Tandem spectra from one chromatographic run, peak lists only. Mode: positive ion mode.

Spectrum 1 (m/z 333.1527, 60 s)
105.0338:15 106.0369:2 116.9856:4 119.0493:2 149.0596:58 150.0622:5 151.0750:12 165.0920:6 169.0485:2 189.0918:2 331.1361:8 333.1518:100

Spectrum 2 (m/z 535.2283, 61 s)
146.0575:13 147.0642:4 177.0534:14 188.0708:100 189.0746:18 195.0654:7 205.0964:25 206.1031:4 337.1040:4 353.1191:7

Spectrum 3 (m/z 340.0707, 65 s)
96.0820:15 111.0252:4 113.0423:4 114.0536:4 128.0482:4 129.0365:5 132.0122:8 142.9980:20 144.0029:4 144.9946:5 145.0288:10 154.0653:7 163.0382:6 163.0762:4 198.0584:6 200.0734:100 201.0789:12 232.0452:7

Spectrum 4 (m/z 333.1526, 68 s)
105.0343:12 106.0364:2 149.0593:53 150.0639:4 151.0740:4 171.0974:2 333.1527:100

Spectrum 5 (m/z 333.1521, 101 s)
105.0325:14 149.0598:100 150.0631:9 333.1541:32

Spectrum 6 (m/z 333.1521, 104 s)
105.0339:27 149.0602:100 150.0638:11 151.0753:19 163.0716:4 165.0898:6 189.0960:5 203.0546:13 205.0939:5 215.0724:4 217.0858:5 333.1516:46

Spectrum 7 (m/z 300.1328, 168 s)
85.0288:11 98.9751:9 116.9851:7 128.0227:5 148.0374:8 157.0427:15 158.9969:12 160.0578:9 169.0628:100 175.0659:9 177.0074:10 178.0668:26 193.0741:18 201.0065:8 219.0153:13 235.0857:8 237.0288:10 247.0854:6

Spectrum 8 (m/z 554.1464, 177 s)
85.0305:8 127.0375:7 145.0268:17 177.0550:99 178.0564:20 195.0633:6 219.0190:10 237.0286:18 261.0310:8 287.0434:15 303.1485:6 311.0439:8 365.0584:6 395.0671:19 413.0757:100 414.0813:13 431.0883:6 455.0839:9

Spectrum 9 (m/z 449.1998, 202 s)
129.1014:2 145.0302:1 153.0525:1 169.0638:3 177.0522:1 178.0659:2 219.0204:1 252.1597:1 287.0540:6 303.1413:12 304.1444:2 337.1176:2 449.1992:100

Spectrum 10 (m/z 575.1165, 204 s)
135.0445:8 163.0391:70 164.0431:7 182.0353:11 219.0172:15 237.0289:28 261.0295:7 279.0385:38 287.0548:100 288.0609:13 321.0479:13 345.0492:9 399.0593:7 413.1223:21 427.1252:17 463.0902:7 525.0948:11 547.0724:10

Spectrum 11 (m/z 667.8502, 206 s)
112.0749:24 120.0789:6 129.1005:11 140.0695:47 147.1122:8 157.0978:25 177.0558:11 268.1292:14 303.0473:12 351.1722:10 351.2072:9 369.1777:6 537.3025:6 608.3384:7 622.0297:100 623.0392:14 659.3243:8 667.8501:55

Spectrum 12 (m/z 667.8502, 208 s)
112.0763:9 140.0729:5 177.0583:6 268.1292:9 279.0374:5 303.0635:4 337.1067:5 338.1152:3 558.0270:4 621.9523:5 622.0298:100 623.0310:16 667.8494:15

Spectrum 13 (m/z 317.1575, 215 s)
86.0979:3 105.0332:42 149.0586:80 150.0633:9 317.1585:100

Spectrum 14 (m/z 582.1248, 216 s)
145.0289:20 177.0544:65 182.0330:8 201.0076:11 219.0183:18 237.0299:21 255.0436:8 279.0393:29 287.0548:100 288.0617:19 303.0524:10 317.1567:33 321.0466:10 345.0487:11 361.0267:10 363.0611:13 413.0774:14 441.1368:18

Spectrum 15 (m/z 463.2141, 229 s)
97.0288:4 120.0776:4 127.0385:3 128.0708:26 142.0879:5 169.0969:3 177.0511:3 188.0932:8 192.1014:9 220.0966:21 254.1163:4 287.0486:5 303.0506:100 304.0521:16 314.1244:4 317.1527:4 332.1373:11 463.2168:51

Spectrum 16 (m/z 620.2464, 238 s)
277.1194:11 305.1128:10 331.9548:11 335.1245:24 336.1314:21 337.1400:36 351.9591:10 393.9702:21 413.9758:15 415.9746:12 455.9878:17 458.1929:31 459.1974:9 475.9952:22 477.9897:38 540.0064:100 541.0098:11 558.0171:40

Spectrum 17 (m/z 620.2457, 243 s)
277.1184:21 303.0977:26 305.1131:27 335.1242:73 336.1305:56 337.1395:93 338.1410:15 393.9711:18 413.9779:14 415.9718:11 426.1655:21 455.9877:18 458.1926:91 459.1961:29 475.9940:23 477.9897:37 540.0059:100 558.0160:35

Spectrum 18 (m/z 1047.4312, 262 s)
506.1912:3 536.2057:4 537.2115:4 538.2170:6 627.2443:6 628.2482:3 631.2770:7 659.2710:100 660.2743:34 661.2811:9 698.2557:4 700.2675:5 789.2900:3 821.3245:52 822.3303:26 823.3307:7 983.3817:13 984.3793:6

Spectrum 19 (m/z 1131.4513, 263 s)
327.1339:8 369.1447:5 448.1872:13 460.1872:17 461.1910:4 480.2130:59 481.2168:15 492.2133:96 493.2169:27 494.2198:5 613.2662:45 614.2687:17 627.2801:4 645.2917:100 646.2953:40 647.2986:10 807.3445:8 808.3469:4

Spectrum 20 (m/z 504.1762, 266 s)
85.0284:17 122.0604:100 123.0652:13 127.0389:22 303.1046:29 317.1038:39 326.1095:26 333.1167:37 335.1127:16 345.1116:14 393.1390:35 402.1448:16 407.1390:34 484.1559:25 486.1745:27 488.1467:14 502.1667:29 504.1777:15

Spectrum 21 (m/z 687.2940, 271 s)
145.0285:4 177.0546:100 178.0577:13 344.1490:36 345.1573:7

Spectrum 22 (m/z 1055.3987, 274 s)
166.0868:10 327.1354:9 369.1451:10 448.1847:8 460.1873:20 461.1920:7 480.2149:41 481.2176:11 492.2133:100 493.2159:28 494.2195:6 613.2679:32 614.2714:11 645.2950:61 646.2918:24 861.3226:13 893.3448:23 894.3484:13

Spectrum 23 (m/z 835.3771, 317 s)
355.1640:37 356.1678:7 387.1934:19 397.1773:27 398.1789:8 399.1933:20 460.2182:6 476.2144:16 488.2164:15 508.2435:76 509.2489:23 520.2444:100 521.2485:41 552.2670:11 575.5101:6 641.3023:7 673.3287:39 674.3215:13

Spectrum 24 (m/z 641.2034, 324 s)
107.0490:27 145.0665:17 253.0853:12 254.0925:17 295.0966:15 296.0988:6 307.0947:7 308.0683:8 323.0916:100 324.0983:47 325.1090:27 350.0784:11 351.0864:75 352.0887:25 441.1366:9 459.1444:9 487.1404:7 602.0188:7

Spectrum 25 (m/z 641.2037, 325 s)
107.0490:24 121.0660:12 137.0604:10 184.9993:8 243.1036:9 254.0944:16 295.0921:9 307.0949:17 323.0918:100 324.0959:35 325.1073:31 349.0363:7 350.0797:11 351.0874:76 352.0903:22 459.1439:8 505.1541:11 602.0282:9

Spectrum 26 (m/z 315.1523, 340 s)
94.0660:3 105.0332:32 122.0612:12 149.0609:100 150.0650:9 150.0910:7 175.0390:4 203.0341:9 218.0206:3 231.0274:15 233.0444:8 311.1410:6

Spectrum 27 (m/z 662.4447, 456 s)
149.1290:5 259.1913:22 260.1935:3 306.2806:100 307.2819:14 365.1380:4 622.0399:5

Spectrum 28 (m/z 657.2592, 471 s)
569.2440:32 570.2473:13 571.2440:5 572.2445:7 597.2364:100 598.2387:46 599.2352:23 600.2426:9 629.2628:7 655.3882:6 657.2606:23

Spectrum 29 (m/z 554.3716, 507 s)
313.1953:3 331.2107:3 551.3560:3 554.3722:100

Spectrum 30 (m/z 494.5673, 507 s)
242.2849:2 494.5685:100

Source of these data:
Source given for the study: food metagenome
Acquired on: maXis
Method: dilution 1x
Material: raw green onion
Data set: GFOP - subsets - Qemistree
MassIVE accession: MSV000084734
